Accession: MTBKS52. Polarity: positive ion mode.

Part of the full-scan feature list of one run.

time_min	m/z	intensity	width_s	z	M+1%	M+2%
14.49	270.097	2.1e1	5	-	-	-
14.49	505.247	2.6e1	2	-	-	-
14.49	314.272	2.2e1	6	-	-	-
14.49	378.350	1.2e1	7	-	-	-
14.49	111.790	5.1e0	5	-	-	-
14.49	110.516	5.1e0	4	-	-	-
14.50	311.260	2.9e1	4	-	-	-
14.50	102.127	1.2e1	6	-	-	-
14.50	137.969	1.0e1	5	-	-	-
14.50	564.529	7.1e0	3	-	-	-
14.50	112.680	3.9e0	3	-	-	-
14.51	247.875	6.1e0	4	-	-	-
14.52	101.008	1.2e1	3	-	-	-
14.53	149.029	7.1e0	6	-	-	-
14.53	202.992	4.1e0	5	-	-	-
14.54	247.875	6.1e0	4	-	-	-
14.55	485.294	2.3e1	4	-	-	-
14.55	101.073	2.3e1	10	-	-	-
14.55	449.257	1.6e1	5	-	-	-
14.55	291.619	9.1e0	3	-	-	-
14.55	574.518	7.1e0	3	-	-	-
14.55	241.889	2.1e1	7	-	-	-
14.55	245.875	2.0e1	6	-	-	-
14.55	433.219	4.4e0	5	-	-	-
14.56	302.902	7.3e0	3	-	-	-
14.57	286.897	1.4e1	7	-	-	-
14.57	482.478	1.1e1	5	-	-	-
14.57	273.177	1.0e1	4	-	-	-
14.57	484.301	4.1e0	4	-	-	-
14.58	158.966	1.7e1	6	-	-	-
14.58	153.958	6.1e0	4	-	-	-
14.58	440.429	5.1e0	5	-	-	-
14.59	241.883	2.5e1	4	-	-	-
14.59	466.438	1.5e1	4	-	-	-
14.59	101.007	1.4e1	5	-	-	-
14.59	271.094	9.1e0	3	-	-	-
14.60	468.447	1.3e1	3	-	-	-
14.60	592.589	1.0e1	5	-	-	-
14.60	566.563	9.1e0	5	-	-	-
14.60	146.986	9.1e0	6	-	-	-
14.61	541.206	3.0e1	6	-	-	-
14.62	284.917	3.2e1	5	-	-	-
14.62	622.624	1.2e1	3	-	-	-
14.62	540.193	1.1e1	5	-	-	-
14.62	488.391	8.4e0	4	-	-	-
14.63	543.205	1.2e1	4	-	-	-
14.63	113.971	8.1e0	5	-	-	-
14.64	654.328	2.2e1	7	-	-	-
14.64	101.505	1.4e1	6	-	-	-
14.64	113.516	6.3e0	6	-	-	-
14.64	490.442	6.1e0	4	-	-	-
14.64	623.613	4.1e0	7	-	-	-
14.65	137.955	1.0e1	4	-	-	-
14.65	102.128	9.6e0	4	-	-	-
14.65	486.286	6.1e0	5	-	-	-
14.65	101.069	2.6e1	12	-	-	-
14.65	110.021	1.9e1	4	-	-	-
14.66	241.887	2.4e1	4	-	-	-
14.66	485.289	2.3e1	5	-	-	-
14.66	291.614	9.1e0	4	-	-	-
14.66	146.982	9.1e0	3	-	-	-
14.66	508.290	7.1e0	5	-	-	-
14.66	607.631	6.1e0	4	-	-	-
14.66	525.495	5.1e0	4	-	-	-
14.66	541.433	5.1e0	4	-	-	-
14.67	138.977	1.7e1	7	-	-	-
14.67	114.080	9.1e0	3	-	-	-
14.67	202.997	5.1e0	6	-	-	-
14.68	302.980	2.2e1	11	-	-	-
14.68	142.988	2.2e1	7	-	-	-
14.68	270.096	1.9e1	4	-	-	-
14.68	576.546	1.3e1	4	-	-	-
14.68	673.630	3.0e0	4	-	-	-
14.70	153.959	5.1e0	7	-	-	-
14.71	158.955	9.9e0	6	-	-	-
14.71	159.968	3.0e0	3	-	-	-
14.71	522.491	1.7e1	3	-	-	-
14.71	113.967	1.5e1	5	-	-	-
14.72	160.981	8.1e0	6	-	-	-
14.72	443.334	8.1e0	3	-	-	-
14.72	149.029	5.1e0	4	-	-	-
14.73	245.878	3.2e1	7	-	-	-
14.73	507.267	2.4e1	4	-	-	-
14.73	496.500	9.1e0	4	-	-	-
14.73	102.510	6.8e0	6	-	-	-
14.74	223.991	3.3e1	5	-	-	-
14.74	539.186	2.9e1	4	-	-	-
14.75	467.269	2.5e1	11	-	-	-
14.75	286.913	1.7e1	3	-	-	-
14.75	453.798	1.2e1	4	-	-	-
14.76	468.453	1.7e1	5	-	-	-
14.76	632.608	1.0e1	5	-	-	-
14.76	542.216	1.0e1	4	-	-	-
14.76	580.570	1.3e1	5	-	-	-
14.76	568.558	1.2e1	5	-	-	-
14.76	490.436	9.1e0	4	-	-	-
14.77	566.550	1.4e1	5	-	-	-
14.77	687.128	6.7e0	3	-	-	-
14.77	113.513	6.1e0	2	-	-	-
14.78	541.199	2.9e1	4	-	-	-
